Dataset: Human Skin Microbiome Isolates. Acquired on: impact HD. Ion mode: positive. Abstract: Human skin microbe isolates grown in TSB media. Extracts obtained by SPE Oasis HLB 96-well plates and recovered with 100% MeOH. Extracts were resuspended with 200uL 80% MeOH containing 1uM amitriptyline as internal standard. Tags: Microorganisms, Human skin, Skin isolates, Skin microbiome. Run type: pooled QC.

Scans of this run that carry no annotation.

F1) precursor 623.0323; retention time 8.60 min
peak_mz = [540.0041,623.0328,477.9840,558.0139,475.9897,455.9810,393.9628,413.9702,415.9656,541.0079,331.9439,351.9500,287.9355,457.9847,352.9377,290.9161,353.9492,333.9420,478.9823,125.9632,329.9511,559.0174]
intensity = [100,83,34,29,24,22,16,14,12,11,10,8,7,6,5,5,5,4,4,4,4,4]

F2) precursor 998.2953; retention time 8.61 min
peak_mz = [355.0613,371.0927,359.0205,429.0804,356.0612,299.0478,223.0470,357.0585,284.9953,430.0840,372.0940,445.1132,431.0851,341.0055,360.0178,361.0184,415.0320,373.0868,446.1181,300.0509,281.0351,149.0183]
intensity = [100,43,36,33,33,31,15,15,14,14,12,12,12,11,11,10,9,8,8,8,7,7]

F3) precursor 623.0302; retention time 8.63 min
peak_mz = [540.0042,623.0307,477.9837,558.0139,393.9636,475.9909,455.9822,413.9680,331.9409,415.9668,541.0078,351.9495,289.9286,333.9367,478.9872,373.9594,292.9083,457.9793,391.9617,395.9555,269.9203,291.9282]
intensity = [100,79,38,25,25,25,17,14,14,12,12,10,8,7,6,5,5,5,4,4,4,4]

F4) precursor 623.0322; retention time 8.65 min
peak_mz = [540.0045,623.0316,477.9849,558.0164,455.9825,393.9646,475.9882,415.9659,413.9698,331.9436,541.0023,269.9240,289.9275,395.9583,125.9633,333.9410,351.9513,329.9470,559.0188,311.9346,309.9405,457.9788]
intensity = [100,91,41,31,24,24,21,15,13,12,9,9,7,7,6,6,6,5,5,5,4,4]

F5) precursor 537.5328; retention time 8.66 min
peak_mz = [282.2656,281.2823,283.2685,299.2940,256.2473,158.9395,311.2852,300.2977,226.9334,318.7816,310.3020,90.9397,284.2761,140.0432]
intensity = [100,22,21,16,5,4,4,4,3,2,2,2,2,1]

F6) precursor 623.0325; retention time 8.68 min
peak_mz = [540.0031,623.0306,558.0180,477.9834,393.9630,475.9885,455.9856,413.9713,415.9645,541.0054,331.9436,289.9288,351.9509,226.9310,333.9388,274.9180,457.9808,478.9894,90.9402,391.9674,411.9734,269.9196]
intensity = [100,75,36,33,22,21,19,14,14,12,11,9,7,7,5,4,4,4,4,4,4,4]

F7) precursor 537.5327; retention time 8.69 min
peak_mz = [282.2657,281.2812,283.2715,299.2918,300.2943,284.2772,90.9425,158.9378,310.2969,256.2447,207.9368,226.9332,311.2789,535.3284,255.2293,318.7789]
intensity = [100,22,20,16,6,5,4,4,3,3,3,2,2,2,2,1]

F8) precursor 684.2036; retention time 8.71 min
peak_mz = [359.0192,355.0594,239.0778,225.0251,429.0828,341.0078,360.0202,167.0318,149.0179,299.0502,221.0661,430.0838,361.0177,284.9964,356.0603,300.0501,431.0817,342.0108,357.0624,240.0783,147.0378,311.2840]
intensity = [100,62,49,42,40,37,36,30,26,25,24,23,21,19,17,15,14,13,13,12,12,11]

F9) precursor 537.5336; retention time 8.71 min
peak_mz = [282.2658,283.2687,281.2817,299.2940,311.2821,284.2783,256.2474,90.9421,226.9349,158.9401,300.2926,365.1457,318.7774,307.1362,309.1158,105.0399,207.9378]
intensity = [100,28,21,14,7,7,5,4,4,3,3,3,3,2,2,2,2]

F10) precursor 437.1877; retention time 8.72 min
peak_mz = [437.1886,90.9432,197.0554,265.0929]
intensity = [100,7,5,5]

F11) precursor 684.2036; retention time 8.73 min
peak_mz = [359.0186,429.0819,355.0607,341.0075,299.0490,239.0776,225.0258,360.0188,221.0660,284.9944,430.0829,356.0634,149.0195,361.0166,73.0089,167.0311,418.9886,431.0775,281.0390,226.0252,342.0068,147.0393]
intensity = [100,57,56,45,40,38,36,36,27,25,24,22,21,19,16,14,13,13,13,13,13,12]

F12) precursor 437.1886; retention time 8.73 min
peak_mz = [437.1889,162.9721,267.0984,90.9421,371.1541]
intensity = [100,11,8,8,7]
